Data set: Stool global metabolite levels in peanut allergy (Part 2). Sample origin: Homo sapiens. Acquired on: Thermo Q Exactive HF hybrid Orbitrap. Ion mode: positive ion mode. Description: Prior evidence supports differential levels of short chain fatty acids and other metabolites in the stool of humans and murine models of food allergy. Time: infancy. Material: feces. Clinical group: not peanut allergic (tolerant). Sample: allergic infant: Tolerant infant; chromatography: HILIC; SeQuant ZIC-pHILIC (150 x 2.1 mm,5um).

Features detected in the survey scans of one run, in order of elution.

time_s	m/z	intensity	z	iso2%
312	246.0963	2.6e5	-	-
312	138.0553	1.6e5	-	-
312	211.1333	1.3e5	-	-
313	135.1019	6.2e5	-	-
313	506.2813	3.1e5	1	-
313	246.0979	2.5e5	-	-
313	168.0771	1.9e5	-	-
313	244.1181	1.8e5	-	-
313	252.1084	1.6e5	-	-
313	262.1658	1.3e5	-	-
315	216.1710	8.1e5	1	-
315	235.0549	7.1e5	-	-
315	229.1185	6.3e5	-	-
315	556.3003	5.9e5	-	-
315	217.1542	4.4e5	-	-
315	125.0713	4.4e5	-	-
315	182.0485	4.3e5	-	-
315	263.1038	3.6e5	-	-
315	316.1852	2.8e5	-	-
315	239.1219	2.6e5	-	-
315	316.1880	2.6e5	-	-
315	171.1495	2.0e5	-	-
315	259.1662	1.9e5	-	-
315	195.1131	1.9e5	-	-
315	240.1432	1.8e5	-	-
315	277.1261	1.8e5	-	-
315	262.1636	1.7e5	-	-
315	292.2254	1.6e5	-	-
315	557.3656	1.5e5	-	-
315	468.3090	1.4e5	-	-
315	264.1064	1.4e5	-	-
315	146.0274	1.3e5	-	-
317	186.0764	5.9e5	-	-
317	185.0925	4.8e5	-	-
317	124.0644	4.4e5	-	-
317	304.1880	3.5e5	-	-
317	102.0919	3.3e5	-	-
317	506.2761	3.3e5	1	-
317	86.0606	2.4e5	-	-
317	324.1565	2.0e5	-	-
